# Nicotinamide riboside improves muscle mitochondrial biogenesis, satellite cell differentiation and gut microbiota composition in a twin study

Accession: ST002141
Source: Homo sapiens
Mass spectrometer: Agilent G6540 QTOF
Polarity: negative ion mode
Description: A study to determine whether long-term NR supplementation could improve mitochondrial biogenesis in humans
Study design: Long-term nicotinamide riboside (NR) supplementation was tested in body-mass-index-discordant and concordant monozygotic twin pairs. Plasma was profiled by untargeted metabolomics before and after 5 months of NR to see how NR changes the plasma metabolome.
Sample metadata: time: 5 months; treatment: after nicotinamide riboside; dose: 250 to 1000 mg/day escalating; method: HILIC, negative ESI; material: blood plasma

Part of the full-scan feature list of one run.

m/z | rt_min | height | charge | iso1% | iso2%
274.994 | 0.46 | 2.2e3 | - | - | -
581.001 | 0.46 | 2.2e3 | - | - | -
344.991 | 0.46 | 2.1e3 | - | - | -
577.006 | 0.46 | 2.1e3 | - | - | -
426.992 | 0.46 | 2.1e3 | - | - | -
516.998 | 0.46 | 2.1e3 | - | - | -
418.996 | 0.46 | 2.1e3 | - | - | -
254.990 | 0.46 | 2.0e3 | - | - | -
366.997 | 0.46 | 2.0e3 | - | - | -
382.997 | 0.46 | 2.0e3 | - | - | -
499.002 | 0.46 | 2.0e3 | - | - | -
599.000 | 0.46 | 2.0e3 | - | - | -
508.996 | 0.46 | 1.9e3 | - | - | -
412.995 | 0.46 | 1.9e3 | - | - | -
695.000 | 0.46 | 1.8e3 | - | - | -
613.001 | 0.46 | 1.8e3 | - | - | -
518.997 | 0.46 | 1.8e3 | - | - | -
603.001 | 0.46 | 1.8e3 | - | - | -
655.000 | 0.46 | 1.7e3 | - | - | -
520.995 | 0.46 | 1.7e3 | - | - | -
348.996 | 0.46 | 1.7e3 | - | - | -
544.997 | 0.46 | 1.7e3 | - | - | -
298.998 | 0.46 | 1.7e3 | - | - | -
833.008 | 0.46 | 1.6e3 | - | - | -
663.001 | 0.46 | 1.6e3 | - | - | -
723.002 | 0.46 | 1.6e3 | - | - | -
280.990 | 0.46 | 1.6e3 | - | - | -
168.991 | 0.46 | 1.6e3 | - | - | -
633.003 | 0.46 | 1.6e3 | - | - | -
763.005 | 0.46 | 1.6e3 | - | - | -
252.991 | 0.46 | 1.5e3 | - | - | -
649.000 | 0.46 | 1.5e3 | - | - | -
256.988 | 0.46 | 1.5e3 | - | - | -
307.099 | 0.47 | 7.1e3 | - | - | -
294.986 | 0.47 | 2.8e3 | - | - | -
416.998 | 0.47 | 2.7e3 | - | - | -
376.989 | 0.47 | 2.5e3 | - | - | -
466.998 | 0.47 | 2.4e3 | - | - | -
502.995 | 0.47 | 2.3e3 | - | - | -
531.001 | 0.47 | 2.3e3 | - | - | -
500.998 | 0.47 | 2.2e3 | - | - | -
526.996 | 0.47 | 2.2e3 | - | - | -
352.993 | 0.47 | 2.1e3 | - | - | -
623.000 | 0.47 | 2.0e3 | - | - | -
579.002 | 0.47 | 1.9e3 | - | - | -
645.001 | 0.47 | 1.9e3 | - | - | -
262.994 | 0.47 | 1.9e3 | - | - | -
458.996 | 0.47 | 1.9e3 | - | - | -
399.002 | 0.47 | 1.9e3 | - | - | -
442.997 | 0.47 | 1.9e3 | - | - | -
551.000 | 0.47 | 1.8e3 | - | - | -
529.001 | 0.47 | 1.8e3 | - | - | -
540.995 | 0.47 | 1.8e3 | - | - | -
462.997 | 0.47 | 1.8e3 | - | - | -
743.003 | 0.47 | 1.8e3 | - | - | -
532.999 | 0.47 | 1.7e3 | - | - | -
588.999 | 0.47 | 1.7e3 | - | - | -
240.991 | 0.47 | 1.6e3 | - | - | -
296.995 | 0.47 | 1.6e3 | - | - | -
298.995 | 0.47 | 1.6e3 | - | - | -
749.004 | 0.47 | 1.6e3 | - | - | -
675.002 | 0.47 | 1.6e3 | - | - | -
192.990 | 0.47 | 1.6e3 | - | - | -
729.003 | 0.47 | 1.6e3 | - | - | -
831.009 | 0.47 | 1.6e3 | - | - | -
378.997 | 0.47 | 1.5e3 | - | - | -
825.009 | 0.47 | 1.5e3 | - | - | -
683.003 | 0.47 | 1.5e3 | - | - | -
552.997 | 0.47 | 1.5e3 | - | - | -
212.992 | 0.47 | 1.5e3 | - | - | -
266.992 | 0.47 | 1.5e3 | - | - | -
406.994 | 0.48 | 1.9e3 | - | - | -
548.997 | 0.48 | 1.9e3 | - | - | -
539.001 | 0.48 | 1.9e3 | - | - | -
474.997 | 0.48 | 1.9e3 | - | - | -
460.998 | 0.48 | 1.9e3 | - | - | -
711.004 | 0.48 | 1.8e3 | - | - | -
415.000 | 0.48 | 1.8e3 | - | - | -
410.993 | 0.48 | 1.7e3 | - | - | -
787.004 | 0.48 | 1.7e3 | - | - | -
681.005 | 0.48 | 1.7e3 | - | - | -
731.003 | 0.48 | 1.7e3 | - | - | -
751.006 | 0.48 | 1.7e3 | - | - | -
606.995 | 0.48 | 1.7e3 | - | - | -
364.995 | 0.48 | 1.6e3 | - | - | -
769.007 | 0.48 | 1.6e3 | - | - | -
745.002 | 0.48 | 1.5e3 | - | - | -
805.004 | 0.48 | 1.5e3 | - | - | -
268.987 | 0.49 | 2.1e3 | - | - | -
486.999 | 0.49 | 2.0e3 | - | - | -
316.994 | 0.49 | 1.7e3 | - | - | -
424.991 | 0.49 | 1.7e3 | - | - | -
691.001 | 0.49 | 1.7e3 | - | - | -
309.114 | 0.50 | 3.8e3 | - | - | -
406.997 | 0.50 | 1.8e3 | - | - | -
404.993 | 0.50 | 1.5e3 | - | - | -
203.001 | 0.51 | 2.9e3 | - | - | -
394.991 | 0.51 | 2.0e3 | - | - | -
187.007 | 0.54 | 6.0e4 | - | - | -
172.992 | 0.55 | 1.6e4 | - | - | -
239.093 | 0.55 | 4.1e3 | - | - | -
367.159 | 0.58 | 2.9e4 | 1 | 23 | -
229.860 | 0.58 | 2.1e3 | - | - | -
57.976 | 0.58 | 2.0e3 | - | - | -
978.988 | 0.58 | 2.0e3 | - | - | -
369.173 | 0.59 | 1.2e4 | 1 | 29 | -
178.881 | 0.59 | 7.1e3 | - | - | -
397.206 | 0.60 | 6.0e3 | - | - | -
180.879 | 0.60 | 4.0e3 | - | - | -
212.003 | 0.63 | 1.6e4 | - | - | -
446.994 | 0.63 | 1.9e3 | - | - | -
537.003 | 0.63 | 1.5e3 | - | - | -
179.057 | 0.65 | 4.7e3 | - | - | -
838.592 | 0.65 | 4.1e3 | - | - | -
615.000 | 0.65 | 2.0e3 | - | - | -
372.997 | 0.65 | 1.9e3 | - | - | -
593.000 | 0.65 | 1.7e3 | - | - | -
330.997 | 0.65 | 1.6e3 | - | - | -
850.559 | 0.66 | 2.4e4 | 1 | 53 | -
852.574 | 0.66 | 1.3e4 | 1 | 44 | -
854.589 | 0.66 | 1.3e4 | 1 | 42 | 22
308.997 | 0.66 | 3.1e3 | - | - | -
344.989 | 0.66 | 2.6e3 | - | - | -
259.001 | 0.66 | 2.5e3 | - | - | -
402.997 | 0.66 | 2.0e3 | - | - | -
336.991 | 0.66 | 1.9e3 | - | - | -
230.988 | 0.66 | 1.9e3 | - | - | -
458.994 | 0.66 | 1.8e3 | - | - | -
296.998 | 0.66 | 1.8e3 | - | - | -
480.999 | 0.66 | 1.7e3 | - | - | -
569.001 | 0.66 | 1.7e3 | - | - | -
521.001 | 0.66 | 1.6e3 | - | - | -
560.998 | 0.66 | 1.5e3 | - | - | -
212.996 | 0.66 | 1.5e3 | - | - | -
826.560 | 0.67 | 3.0e4 | 1 | 47 | -
824.545 | 0.67 | 8.6e3 | 1 | 49 | -
308.999 | 0.67 | 3.1e3 | - | - | -
244.989 | 0.67 | 2.9e3 | - | - | -
396.993 | 0.67 | 2.0e3 | - | - | -
306.996 | 0.67 | 2.0e3 | - | - | -
336.996 | 0.67 | 1.8e3 | - | - | -
494.996 | 0.67 | 1.8e3 | - | - | -
354.994 | 0.67 | 1.7e3 | - | - | -
663.001 | 0.67 | 1.6e3 | - | - | -
637.001 | 0.67 | 1.5e3 | - | - | -
828.575 | 0.68 | 1.6e4 | 1 | 45 | -
830.590 | 0.68 | 1.2e4 | 1 | 48 | -
276.992 | 0.68 | 3.8e3 | - | - | -
455.001 | 0.68 | 1.9e3 | - | - | -
468.995 | 0.68 | 1.8e3 | - | - | -
420.995 | 0.68 | 1.7e3 | - | - | -
416.993 | 0.68 | 1.7e3 | - | - | -
404.997 | 0.68 | 1.6e3 | - | - | -
549.003 | 0.68 | 1.6e3 | - | - | -
412.996 | 0.68 | 1.5e3 | - | - | -
802.562 | 0.69 | 5.6e4 | 1 | 47 | -
800.544 | 0.69 | 3.5e3 | - | - | -
374.991 | 0.69 | 2.5e3 | - | - | -
384.996 | 0.69 | 1.9e3 | - | - | -
291.001 | 0.69 | 1.8e3 | - | - | -
528.997 | 0.69 | 1.8e3 | - | - | -
274.994 | 0.69 | 1.7e3 | - | - | -
352.994 | 0.69 | 1.7e3 | - | - | -
370.999 | 0.69 | 1.6e3 | - | - | -
286.989 | 0.69 | 1.6e3 | - | - | -
180.990 | 0.69 | 1.6e3 | - | - | -
651.001 | 0.69 | 1.6e3 | - | - | -
446.999 | 0.69 | 1.5e3 | - | - | -
776.547 | 0.70 | 3.2e3 | - | - | -
448.999 | 0.70 | 1.7e3 | - | - | -
627.003 | 0.70 | 1.6e3 | - | - | -
462.999 | 0.70 | 1.5e3 | - | - | -
748.526 | 0.71 | 2.3e3 | - | - | -
818.554 | 0.71 | 2.3e3 | 1 | 48 | -
548.999 | 0.71 | 1.7e3 | - | - | -
762.507 | 0.73 | 2.2e3 | - | - | -
344.985 | 0.74 | 1.8e3 | - | - | -
596.995 | 0.74 | 1.5e3 | - | - | -
504.997 | 0.76 | 1.8e3 | - | - | -
103.040 | 0.77 | 5.8e3 | - | - | -
618.999 | 0.77 | 1.5e3 | - | - | -
454.995 | 0.78 | 1.6e3 | - | - | -
286.992 | 0.78 | 1.5e3 | - | - | -
117.056 | 0.79 | 4.8e3 | - | - | -
400.995 | 0.81 | 1.9e3 | - | - | -
563.002 | 0.81 | 1.7e3 | - | - | -
129.056 | 0.91 | 2.3e4 | 1 | 7 | -
747.566 | 0.96 | 6.1e3 | 1 | 31 | -
764.556 | 0.98 | 7.0e3 | 1 | 49 | -
762.540 | 0.98 | 5.0e3 | 1 | 46 | -
61.989 | 0.98 | 1.7e3 | - | - | -
736.525 | 0.99 | 1.5e3 | - | - | -
745.551 | 1.01 | 2.7e3 | 1 | 50 | -
430.995 | 1.02 | 1.7e3 | - | - | -
719.534 | 1.03 | 3.0e3 | 1 | 54 | -
244.988 | 1.03 | 2.9e3 | - | - | -
344.987 | 1.03 | 2.0e3 | - | - | -
554.999 | 1.03 | 2.0e3 | - | - | -
298.995 | 1.03 | 1.8e3 | - | - | -
418.994 | 1.03 | 1.8e3 | - | - | -
613.004 | 1.03 | 1.8e3 | - | - | -
500.996 | 1.03 | 1.8e3 | - | - | -
354.992 | 1.03 | 1.8e3 | - | - | -
458.993 | 1.03 | 1.6e3 | - | - | -
683.006 | 1.03 | 1.6e3 | - | - | -
476.994 | 1.03 | 1.6e3 | - | - | -
286.991 | 1.03 | 1.5e3 | - | - | -
112.986 | 1.04 | 7.3e4 | 1 | 2 | -
178.051 | 1.04 | 5.9e4 | - | - | -
103.040 | 1.04 | 2.0e4 | - | - | -
68.996 | 1.04 | 1.6e4 | - | - | -
238.077 | 1.04 | 1.1e4 | - | - | -
129.056 | 1.04 | 4.2e3 | - | - | -
144.992 | 1.04 | 3.9e3 | - | - | -
162.983 | 1.04 | 3.8e3 | - | - | -
258.999 | 1.04 | 2.8e3 | - | - | -
352.993 | 1.04 | 2.6e3 | - | - | -
302.993 | 1.04 | 2.2e3 | - | - | -
466.998 | 1.04 | 2.2e3 | - | - | -
384.994 | 1.04 | 2.1e3 | - | - | -
552.995 | 1.04 | 2.1e3 | - | - | -
450.994 | 1.04 | 2.1e3 | - | - | -
130.993 | 1.04 | 2.0e3 | - | - | -
386.993 | 1.04 | 2.0e3 | - | - | -
336.992 | 1.04 | 1.9e3 | - | - | -
444.995 | 1.04 | 1.9e3 | - | - | -
118.993 | 1.04 | 1.9e3 | - | - | -
406.994 | 1.04 | 1.9e3 | - | - | -
284.998 | 1.04 | 1.9e3 | - | - | -
426.992 | 1.04 | 1.9e3 | - | - | -
480.995 | 1.04 | 1.9e3 | - | - | -
268.990 | 1.04 | 1.8e3 | - | - | -
494.999 | 1.04 | 1.8e3 | - | - | -
478.997 | 1.04 | 1.8e3 | - | - | -
540.995 | 1.04 | 1.8e3 | - | - | -
380.992 | 1.04 | 1.8e3 | - | - | -
300.993 | 1.04 | 1.8e3 | - | - | -
537.000 | 1.04 | 1.8e3 | - | - | -
482.995 | 1.04 | 1.8e3 | - | - | -
511.003 | 1.04 | 1.8e3 | - | - | -
567.000 | 1.04 | 1.7e3 | - | - | -
546.998 | 1.04 | 1.7e3 | - | - | -
402.995 | 1.04 | 1.7e3 | - | - | -
370.996 | 1.04 | 1.7e3 | - | - | -
448.998 | 1.04 | 1.7e3 | - | - | -
292.987 | 1.04 | 1.7e3 | - | - | -
382.995 | 1.04 | 1.7e3 | - | - | -
314.992 | 1.04 | 1.7e3 | - | - | -
293.176 | 1.04 | 1.7e3 | - | - | -
572.998 | 1.04 | 1.6e3 | - | - | -
404.998 | 1.04 | 1.6e3 | - | - | -
625.001 | 1.04 | 1.6e3 | - | - | -
388.993 | 1.04 | 1.6e3 | - | - | -
316.999 | 1.04 | 1.6e3 | - | - | -
627.001 | 1.04 | 1.6e3 | - | - | -
250.993 | 1.04 | 1.6e3 | - | - | -
290.998 | 1.04 | 1.6e3 | - | - | -
729.006 | 1.04 | 1.6e3 | - | - | -
428.995 | 1.04 | 1.6e3 | - | - | -
474.994 | 1.04 | 1.6e3 | - | - | -
595.002 | 1.04 | 1.6e3 | - | - | -
454.999 | 1.04 | 1.6e3 | - | - | -
582.996 | 1.04 | 1.5e3 | - | - | -
134.866 | 1.04 | 1.5e3 | - | - | -
488.994 | 1.04 | 1.5e3 | - | - | -
620.997 | 1.04 | 1.5e3 | - | - | -
665.000 | 1.04 | 1.5e3 | - | - | -
506.995 | 1.04 | 1.5e3 | - | - | -
176.998 | 1.04 | 1.5e3 | - | - | -
340.998 | 1.05 | 2.4e3 | - | - | -
294.987 | 1.05 | 2.3e3 | - | - | -
368.993 | 1.05 | 2.2e3 | - | - | -
423.000 | 1.05 | 2.1e3 | - | - | -
462.997 | 1.05 | 2.0e3 | - | - | -
436.996 | 1.05 | 2.0e3 | - | - | -
350.993 | 1.05 | 1.9e3 | - | - | -
432.996 | 1.05 | 1.9e3 | - | - | -
505.001 | 1.05 | 1.8e3 | - | - | -
366.997 | 1.05 | 1.7e3 | - | - | -
394.992 | 1.05 | 1.7e3 | - | - | -
470.995 | 1.05 | 1.7e3 | - | - | -
372.999 | 1.05 | 1.7e3 | - | - | -
322.996 | 1.05 | 1.6e3 | - | - | -
306.997 | 1.05 | 1.6e3 | - | - | -
598.999 | 1.05 | 1.6e3 | 1 | 38 | 92
652.999 | 1.05 | 1.6e3 | - | - | -
438.996 | 1.05 | 1.6e3 | - | - | -
587.001 | 1.05 | 1.5e3 | - | - | -
532.998 | 1.05 | 1.5e3 | - | - | -
655.000 | 1.05 | 1.5e3 | - | - | -
330.991 | 1.05 | 1.5e3 | - | - | -
448.307 | 1.06 | 4.1e3 | - | - | -
264.993 | 1.06 | 2.4e3 | - | - | -
356.995 | 1.06 | 2.0e3 | - | - | -
410.994 | 1.06 | 1.5e3 | - | - | -
338.994 | 1.07 | 1.9e3 | - | - | -
115.040 | 1.11 | 6.1e3 | - | - | -
568.361 | 1.15 | 5.0e3 | 1 | 35 | -
524.337 | 1.16 | 1.9e3 | - | - | -
566.347 | 1.17 | 5.6e3 | 1 | 26 | -
268.987 | 1.18 | 2.1e3 | - | - | -
516.995 | 1.19 | 1.7e3 | - | - | -
632.321 | 1.19 | 1.5e3 | - | - | -
564.331 | 1.20 | 6.1e3 | 1 | 42 | -
540.330 | 1.22 | 1.6e4 | 1 | 30 | 6
608.318 | 1.22 | 3.8e3 | - | - | -
530.302 | 1.23 | 2.2e3 | - | - | -
612.331 | 1.24 | 2.4e3 | 1 | 44 | -
314.992 | 1.24 | 1.6e3 | - | - | -
588.330 | 1.26 | 6.8e3 | 1 | 33 | -
568.361 | 1.27 | 2.0e4 | 1 | 29 | 7
590.344 | 1.27 | 2.6e3 | 1 | 34 | -
636.348 | 1.27 | 2.6e3 | - | - | -
1089.708 | 1.28 | 2.5e3 | 1 | 50 | -
566.346 | 1.29 | 2.4e4 | 1 | 30 | -
634.332 | 1.29 | 3.1e3 | - | - | -
556.316 | 1.29 | 1.8e3 | - | - | -
452.997 | 1.29 | 1.5e3 | - | - | -
1087.691 | 1.30 | 2.2e3 | 1 | 64 | -
554.340 | 1.31 | 1.6e3 | - | - | -
632.320 | 1.32 | 2.5e3 | - | - | -
1085.674 | 1.32 | 1.8e3 | - | - | -
1083.661 | 1.32 | 1.7e3 | 1 | 72 | -
564.330 | 1.33 | 2.6e4 | 1 | 30 | -
1059.660 | 1.34 | 4.0e3 | 1 | 58 | 39
540.331 | 1.35 | 6.3e4 | 1 | 26 | 5
480.310 | 1.35 | 2.6e3 | 1 | 32 | -
1035.660 | 1.36 | 8.3e3 | 1 | 49 | 19
1530.993 | 1.36 | 1.8e3 | 1 | 84 | -
326.991 | 1.37 | 2.1e3 | - | - | -
608.318 | 1.38 | 4.3e3 | 1 | 35 | -
530.301 | 1.38 | 2.3e3 | 1 | 36 | 40
538.316 | 1.39 | 3.1e3 | 1 | 32 | -
584.355 | 1.42 | 2.8e3 | 1 | 34 | -
440.997 | 1.42 | 1.9e3 | - | - | -
382.997 | 1.43 | 1.6e3 | - | - | -
244.989 | 1.45 | 1.9e3 | - | - | -
89.024 | 1.45 | 1.9e3 | - | - | -
422.997 | 1.45 | 1.8e3 | - | - | -
405.001 | 1.45 | 1.5e3 | - | - | -
512.301 | 1.46 | 1.9e3 | - | - | -
344.985 | 1.46 | 1.5e3 | - | - | -
406.992 | 1.48 | 1.6e3 | - | - | -
574.250 | 1.51 | 1.8e3 | - | - | -
576.251 | 1.52 | 1.7e3 | - | - | -
416.998 | 1.52 | 1.5e3 | - | - | -
434.994 | 1.53 | 1.6e3 | - | - | -
490.994 | 1.54 | 1.6e3 | - | - | -
458.990 | 1.56 | 1.8e3 | - | - | -
322.993 | 1.56 | 1.6e3 | - | - | -
357.056 | 1.58 | 8.4e3 | - | - | -
333.094 | 1.58 | 3.4e3 | - | - | -
243.063 | 1.59 | 4.1e3 | - | - | -
289.068 | 1.59 | 2.5e3 | - | - | -
279.039 | 1.59 | 2.0e3 | - | - | -
318.985 | 1.62 | 1.6e3 | - | - | -
376.992 | 1.70 | 1.5e3 | - | - | -
472.998 | 1.73 | 1.5e3 | - | - | -
324.995 | 1.75 | 1.6e3 | - | - | -
185.031 | 1.78 | 1.8e3 | - | - | -
524.278 | 1.82 | 3.9e3 | 1 | 34 | -
228.037 | 1.83 | 2.2e3 | - | - | -
500.278 | 1.85 | 4.6e3 | - | - | -
358.995 | 1.85 | 1.8e3 | - | - | -
338.993 | 1.86 | 1.7e3 | - | - | -
480.308 | 1.88 | 1.7e3 | - | - | -
376.989 | 1.88 | 1.5e3 | - | - | -
478.293 | 1.91 | 2.8e3 | 1 | 27 | -
476.279 | 1.98 | 5.3e3 | 1 | 33 | -
263.104 | 1.98 | 3.2e3 | - | - | -
264.992 | 2.00 | 2.1e3 | - | - | -
452.278 | 2.02 | 2.3e3 | 1 | 27 | -
500.996 | 2.02 | 1.6e3 | - | - | -
350.992 | 2.03 | 1.7e3 | - | - | -
244.989 | 2.05 | 1.7e3 | - | - | -
324.994 | 2.05 | 1.7e3 | - | - | -
182.032 | 2.12 | 2.7e3 | - | - | -
422.998 | 2.14 | 1.7e3 | - | - | -
350.991 | 2.20 | 1.5e3 | - | - | -
458.992 | 2.23 | 1.6e3 | - | - | -
318.986 | 2.27 | 1.6e3 | - | - | -
336.992 | 2.32 | 1.5e3 | - | - | -
368.992 | 2.41 | 1.5e3 | - | - | -
452.996 | 2.45 | 1.5e3 | - | - | -
218.989 | 2.47 | 2.1e3 | - | - | -
450.994 | 2.50 | 1.6e3 | - | - | -
209.067 | 2.51 | 9.5e3 | - | - | -
199.038 | 2.51 | 3.2e3 | - | - | -
440.996 | 2.51 | 1.5e3 | - | - | -
350.994 | 2.52 | 1.6e3 | - | - | -
406.994 | 2.53 | 1.6e3 | - | - | -
376.991 | 2.53 | 1.6e3 | - | - | -
434.995 | 2.55 | 1.5e3 | - | - | -
344.985 | 2.57 | 1.6e3 | - | - | -
228.038 | 2.60 | 2.1e3 | - | - | -
244.987 | 2.62 | 1.5e3 | - | - | -
314.990 | 2.65 | 1.6e3 | - | - | -
500.996 | 2.75 | 1.7e3 | - | - | -
376.990 | 2.76 | 1.7e3 | - | - | -
374.990 | 2.76 | 1.5e3 | - | - | -
